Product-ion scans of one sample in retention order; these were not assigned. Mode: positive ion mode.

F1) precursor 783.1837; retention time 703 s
# Very strong (50-100%)
783.1827
# Weak (0-4%)
109.0972,173.1079,213.1008,297.8904,306.2324,312.2609,368.9307,391.6501,473.9530,483.0122,554.7021,691.1614,766.1452

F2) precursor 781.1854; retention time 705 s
# Very strong (50-100%)
781.1845
# Weak (0-4%)
57.9030,58.0187,60.0730,64.9705,93.0989,100.0088,109.0623,121.0334,158.1093,205.8598,288.2309,292.8645,360.3074,370.4518,503.4439,571.5338

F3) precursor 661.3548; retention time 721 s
# Very strong (50-100%)
661.3543
# Weak (0-4%)
78.9996,88.0383,97.8794,109.1006,185.0253,240.9291,251.1236,259.8109,279.1638,362.0537,395.7029,396.4024,405.2225,439.8987,448.1996,489.3550,541.4031,561.5755

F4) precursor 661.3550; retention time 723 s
# Very strong (50-100%)
661.3548
# Weak (0-4%)
55.0395,72.9907,77.9313,92.0451,105.9476,152.1953,185.1888,213.1531,323.3565,400.0244,405.2224,407.9437,467.4205,489.3527,495.5140,530.6092,541.4023,598.4562

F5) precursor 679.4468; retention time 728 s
# Very strong (50-100%)
549.3104,605.3724
# Strong (15-50%)
493.2482,495.2635,679.4525
# Medium (4-15%)
437.1824,439.1993,507.2617,511.2540,551.3209,567.3154,661.4413

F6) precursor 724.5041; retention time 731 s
# Very strong (50-100%)
511.2581,567.3203
# Strong (15-50%)
495.2633,623.3828
# Medium (4-15%)
271.7640,439.2021,461.1302,493.2463,529.2681,549.3105,551.3240,653.3534,679.4453
# Weak (0-4%)
76.0674,162.8941,640.9960

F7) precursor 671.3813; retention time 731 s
# Very strong (50-100%)
671.3774
# Weak (0-4%)
76.0656,120.8475,184.2240,204.7812,269.2049,274.1502,325.7440,419.3581,501.1535,533.4137,598.5808

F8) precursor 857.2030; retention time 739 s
# Very strong (50-100%)
857.2019
# Weak (0-4%)
62.8904,63.9626,72.0591,77.0066,158.9466,185.7818,233.2198,306.3427,412.3002,473.0200,491.7716,652.1757,692.4655,744.5264,778.8315

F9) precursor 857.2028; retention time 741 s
# Very strong (50-100%)
857.2029
# Medium (4-15%)
84.9277,90.9763,117.0105,132.1427,157.1674,162.8016,193.0657,235.9149,277.8759,318.7372,436.9345,498.0345,535.5013,721.7818,760.8165,764.4921,778.7552

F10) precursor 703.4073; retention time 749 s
# Very strong (50-100%)
671.3802
# Strong (15-50%)
483.2249
# Medium (4-15%)
277.0573,293.0898,447.3064,481.2433,631.3086,645.3654,685.3990
# Weak (0-4%)
153.0519,228.1477,497.2749,655.3428

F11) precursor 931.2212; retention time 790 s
# Very strong (50-100%)
931.2208
# Weak (0-4%)
91.1097,150.8566,157.1108,167.0072,197.9324,244.8394,256.0231,278.2141,315.8673,612.3807,615.1520,619.4745,698.5490

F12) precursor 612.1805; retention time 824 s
# Very strong (50-100%)
239.0942,355.0687,357.0667
# Strong (15-50%)
91.0569,167.0549,240.0949,241.0912,285.0085,287.0093,299.0607,300.0615,301.0583,356.0694,375.0771,420.9918
# Medium (4-15%)
114.0727,149.0445,168.0551,169.0514,221.0834,223.0811,268.9771,269.9773,270.9752,286.0090,288.9856,303.0192,304.0194,305.0184,344.9749,346.9723,373.0783,374.0802,417.0334,418.9946,419.9944

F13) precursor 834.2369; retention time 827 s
# Very strong (50-100%)
167.0547,239.0942,299.0603,355.0685
# Strong (15-50%)
91.0567,225.0424,240.0948,241.0911,300.0611,301.0581,356.0685,357.0667,359.0264,360.0285,361.0233
# Medium (4-15%)
149.0442,168.0553,221.0838,226.0425,227.0206,227.0404,268.9771,281.0502,285.0081,303.0190,304.0221,344.9755,346.9740,373.0796,374.0793,375.0763,416.0359,417.0336,418.9925,419.9931,420.9907

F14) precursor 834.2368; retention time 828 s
# Very strong (50-100%)
167.0547,239.0939,299.0600,355.0682,357.0663
# Strong (15-50%)
91.0567,149.0448,221.0828,225.0419,240.0946,241.0912,285.0078,300.0610,301.0576,303.0170,356.0686,359.0275,360.0268,361.0238,373.0788,375.0776
# Medium (4-15%)
114.0728,168.0555,169.0522,226.0428,227.0403,268.9786,287.0070,344.9727,346.9741,374.0806,415.0353,417.0323,418.9950,419.9944,420.9945

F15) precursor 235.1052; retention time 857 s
# Very strong (50-100%)
235.1060
# Strong (15-50%)
111.0531,151.0384
# Weak (0-4%)
119.0848,131.9737,157.0996,175.1109,175.1475,179.1065,189.1270,211.9271,217.0852,217.1215,217.1586,226.8931

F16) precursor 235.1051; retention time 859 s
# Very strong (50-100%)
235.1060
# Strong (15-50%)
111.0530,151.0384
# Weak (0-4%)
131.9736,159.1167,175.0751,175.1116,175.1475,179.1060,189.1634,193.1222,199.1486,217.0853,217.1219,217.1577,226.8935

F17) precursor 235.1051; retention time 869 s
# Very strong (50-100%)
235.1064
# Strong (15-50%)
111.0532,151.0386
# Weak (0-4%)
175.1108,189.1261,189.1629,193.1212,211.9265,217.0842,217.1218,217.1577

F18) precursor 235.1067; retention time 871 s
# Very strong (50-100%)
235.1062
# Strong (15-50%)
111.0531,151.0385
# Weak (0-4%)
175.1108,175.1479,189.0896,211.9268,217.0848,217.1210,217.1578

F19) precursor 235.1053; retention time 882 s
# Very strong (50-100%)
235.1060
# Strong (15-50%)
111.0530,151.0384
# Weak (0-4%)
159.1154,175.1104,175.1469,189.0892,189.1263,217.0845,217.1219,217.1575

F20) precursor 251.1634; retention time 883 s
# Very strong (50-100%)
251.1614
# Strong (15-50%)
233.1528
# Medium (4-15%)
81.9128,95.0853,109.1008,123.0796,125.0399,143.8783,147.1164,149.0945,152.8440,163.1112,173.1320,175.1107,177.1264,181.2287,191.0696,191.1056,191.1428,193.0839,195.1010,205.1219,205.1586,209.1512,215.1426,223.1108,233.1162

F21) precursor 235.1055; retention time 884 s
# Very strong (50-100%)
235.1061
# Strong (15-50%)
151.0384
# Medium (4-15%)
111.0531
# Weak (0-4%)
159.1152,175.0734,189.0891,217.0837,217.1210,217.1578

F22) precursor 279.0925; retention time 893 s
# Very strong (50-100%)
279.0926
# Weak (0-4%)
149.0575,151.8888,219.0568,233.1144,243.1015,244.2092,261.1475

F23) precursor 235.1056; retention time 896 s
# Very strong (50-100%)
151.0384,235.1061
# Strong (15-50%)
111.0531
# Medium (4-15%)
217.1580
# Weak (0-4%)
175.0736,175.1101,175.1469,189.0895,189.1255,217.0840,217.1202

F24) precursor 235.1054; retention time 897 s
# Very strong (50-100%)
235.1062
# Strong (15-50%)
111.0531,151.0384
# Weak (0-4%)
175.1109,175.1465,189.0907,217.0850,217.1209,217.1573

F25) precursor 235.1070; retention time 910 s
# Very strong (50-100%)
235.1062
# Strong (15-50%)
111.0530,151.0384
# Medium (4-15%)
217.1219
# Weak (0-4%)
121.1006,123.0799,135.1164,147.0802,161.0953,175.1111,175.1470,179.1063,189.0907,189.1266,193.1212,199.1478,207.0997,217.0482,217.0849,217.1581

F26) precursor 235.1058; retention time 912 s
# Very strong (50-100%)
235.1060
# Strong (15-50%)
151.0384
# Medium (4-15%)
111.0530,217.1586
# Weak (0-4%)
152.0216,161.0957,175.0750,175.1115,175.1478,189.0906,189.1270,189.1638,193.1225,196.0863,207.1006,217.0493,217.0857,217.1222

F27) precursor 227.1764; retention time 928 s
# Very strong (50-100%)
100.1116,227.1749
# Strong (15-50%)
209.1643
# Weak (0-4%)
199.0748,209.0952

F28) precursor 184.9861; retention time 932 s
# Very strong (50-100%)
132.9662,157.0640,157.1005,161.9692
# Strong (15-50%)
70.0482,79.0067,95.1272,101.8840,115.9631,139.0754,167.0699,183.2042

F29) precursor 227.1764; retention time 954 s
# Very strong (50-100%)
100.1117,227.1750
# Strong (15-50%)
209.1644
# Weak (0-4%)
199.0746

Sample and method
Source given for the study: environmental samples
Acquired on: LTQ Orbitrap Elite
Material: sea spray aerosol on filter
Dataset: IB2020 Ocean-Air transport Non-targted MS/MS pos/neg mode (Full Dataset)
